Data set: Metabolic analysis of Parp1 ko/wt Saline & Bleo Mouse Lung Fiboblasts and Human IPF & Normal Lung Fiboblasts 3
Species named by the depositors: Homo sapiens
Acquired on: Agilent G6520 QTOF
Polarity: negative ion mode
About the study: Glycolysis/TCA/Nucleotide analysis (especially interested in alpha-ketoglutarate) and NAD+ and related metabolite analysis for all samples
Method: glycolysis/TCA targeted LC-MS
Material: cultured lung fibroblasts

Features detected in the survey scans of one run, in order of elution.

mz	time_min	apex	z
325.017	20.62	5.1e2	-
270.937	20.62	5.0e2	-
424.558	20.63	9.8e2	-
967.996	20.63	9.0e2	-
233.923	20.63	8.0e2	-
287.914	20.65	5.0e2	-
195.905	20.67	9.2e2	-
322.929	20.70	7.0e2	-
166.976	20.70	6.3e2	-
176.895	20.70	6.0e2	-
968.009	20.72	1.0e3	-
223.021	20.72	8.8e2	-
208.070	20.72	8.4e2	-
581.957	20.72	8.0e2	-
424.554	20.72	7.5e2	-
652.046	20.72	6.2e2	-
728.988	20.72	5.8e2	-
940.004	20.72	5.3e2	-
235.180	20.72	5.2e2	-
831.102	20.75	1.0e3	-
285.099	20.76	1.1e3	-
512.011	20.76	8.0e2	-
856.981	20.76	7.1e2	-
792.103	20.78	8.3e2	-
311.907	20.78	5.3e2	-
709.940	20.78	5.1e2	-
673.062	20.80	8.9e2	-
434.537	20.80	8.1e2	-
520.522	20.80	7.6e2	-
378.526	20.80	6.5e2	-
490.538	20.80	6.3e2	-
158.925	20.80	5.6e2	-
395.546	20.81	8.3e2	-
299.006	20.81	8.2e2	-
519.992	20.81	7.6e2	-
116.973	20.81	6.2e2	-
1008.001	20.81	6.2e2	-
550.504	20.81	5.0e2	-
928.051	20.83	1.1e3	1
818.068	20.83	7.7e2	-
415.041	20.83	6.1e2	-
489.274	20.83	5.6e2	-
399.100	20.83	5.5e2	-
336.027	20.85	1.0e3	-
366.935	20.85	9.2e2	-
408.012	20.85	7.9e2	-
502.510	20.85	6.5e2	-
461.052	20.85	6.4e2	-
78.959	20.85	6.1e2	-
1010.020	20.85	5.6e2	-
1045.997	20.85	5.2e2	-
762.086	20.85	5.2e2	-
1034.994	20.86	7.9e2	-
340.936	20.86	7.6e2	-
398.538	20.86	6.3e2	-
284.265	20.88	9.0e2	-
381.036	20.88	5.4e2	-
244.953	20.88	5.2e2	-
304.916	20.88	4.9e2	-
474.841	20.90	9.0e2	-
758.054	20.90	6.7e2	-
320.022	20.91	8.9e2	-
156.944	20.91	7.8e2	-
176.892	20.91	7.7e2	-
229.010	20.91	5.7e2	-
982.588	20.91	5.0e2	-
260.919	20.93	5.5e2	-
767.112	20.93	5.1e2	-
984.013	20.95	1.0e3	-
171.134	20.95	8.2e2	-
978.988	20.95	6.6e2	-
414.547	20.95	5.3e2	-
882.023	20.98	6.7e2	-
275.015	20.98	6.5e2	-
982.416	20.98	6.4e2	-
193.052	21.00	9.9e2	-
234.919	21.00	9.3e2	-
378.992	21.00	7.7e2	-
171.100	21.00	7.4e2	-
292.892	21.00	6.8e2	-
143.104	21.00	5.5e2	-
709.941	21.00	5.2e2	-
235.180	21.01	7.3e2	-
489.281	21.01	6.2e2	-
257.921	21.03	8.4e2	-
259.921	21.03	6.1e2	-
301.012	21.05	5.0e2	-
257.925	21.06	8.4e2	-
292.890	21.06	7.0e2	-
233.926	21.08	7.6e2	-
433.297	21.08	5.5e2	-
994.035	21.08	5.3e2	-
396.863	21.10	9.5e2	-
176.898	21.10	6.0e2	-
311.910	21.10	5.8e2	-
329.921	21.10	5.8e2	-
310.902	21.10	5.4e2	-
155.948	21.11	8.6e2	-
474.840	21.11	7.5e2	-
196.903	21.11	7.0e2	-
313.903	21.11	6.4e2	-
304.011	21.11	6.0e2	-
609.024	21.13	6.6e2	-
195.905	21.13	5.9e2	-
487.280	21.15	1.1e3	1
383.543	21.15	5.4e2	-
378.986	21.16	7.8e2	-
444.238	21.16	5.5e2	-
143.105	21.16	5.5e2	-
786.033	21.16	5.2e2	-
248.041	21.18	6.9e2	-
882.022	21.18	6.7e2	-
129.090	21.18	5.8e2	-
257.818	21.18	5.0e2	-
260.917	21.20	6.6e2	-
635.353	21.20	5.5e2	-
294.989	21.21	8.3e2	-
287.909	21.21	6.3e2	-
470.252	21.23	6.6e2	-
248.045	21.23	6.6e2	-
192.958	21.23	5.4e2	-
372.973	21.25	9.7e2	-
272.883	21.25	9.3e2	-
1034.991	21.25	8.3e2	-
958.238	21.25	6.5e2	-
1079.996	21.25	5.7e2	-
909.056	21.25	5.4e2	-
306.076	21.25	5.3e2	-
827.980	21.26	9.5e2	-
260.922	21.26	5.0e2	-
275.015	21.28	6.4e2	-
235.182	21.30	5.8e2	-
115.075	21.31	6.8e2	-
313.907	21.31	5.3e2	-
284.269	21.33	7.9e2	-
325.013	21.33	5.3e2	-
234.920	21.34	1.1e3	-
332.915	21.34	8.9e2	-
335.902	21.34	5.9e2	-
638.028	21.34	5.3e2	-
292.890	21.36	1.1e3	-
259.919	21.38	7.5e2	-
281.249	21.38	5.0e2	-
292.893	21.39	8.5e2	-
337.895	21.41	5.0e2	-
856.978	21.43	8.0e2	-
981.679	21.43	5.4e2	-
442.011	21.43	5.1e2	-
827.986	21.44	1.1e3	-
305.020	21.44	7.1e2	-
978.978	21.44	6.5e2	-
208.071	21.46	7.2e2	-
284.266	21.48	8.2e2	-
211.930	21.48	6.3e2	-
260.916	21.48	6.3e2	-
214.914	21.48	5.4e2	-
372.968	21.49	7.9e2	-
235.177	21.49	6.4e2	-
176.895	21.49	6.2e2	-
433.288	21.49	5.9e2	-
287.909	21.49	5.5e2	-
503.269	21.49	4.9e2	-
276.932	21.51	7.0e2	-
470.256	21.51	5.8e2	-
233.923	21.53	1.0e3	-
314.905	21.53	1.0e3	-
255.821	21.53	9.0e2	-
329.919	21.53	6.0e2	-
371.536	21.53	5.6e2	-
171.103	21.54	8.9e2	-
156.943	21.54	7.1e2	-
209.068	21.54	5.3e2	-
272.880	21.56	8.4e2	-
489.276	21.56	6.7e2	-
311.909	21.56	5.5e2	-
241.217	21.56	5.4e2	-
513.292	21.58	5.1e2	-
197.807	21.59	7.2e2	-
313.910	21.59	5.5e2	-
143.107	21.61	7.7e2	-
329.923	21.61	6.7e2	-
318.510	21.61	5.1e2	-
233.921	21.63	7.7e2	-
1063.021	21.63	7.4e2	-
1080.009	21.63	7.1e2	-
331.916	21.63	6.4e2	-
882.021	21.63	5.7e2	-
1007.985	21.63	5.2e2	-
503.276	21.64	6.6e2	-
173.077	21.64	5.4e2	-
195.811	21.64	5.2e2	-
292.895	21.66	8.7e2	-
426.024	21.66	5.0e2	-
989.007	21.69	6.9e2	-
325.017	21.69	6.5e2	-
227.201	21.69	6.3e2	-
958.341	21.69	5.5e2	-
214.913	21.69	5.3e2	-
272.884	21.71	6.7e2	-
909.054	21.71	6.0e2	-
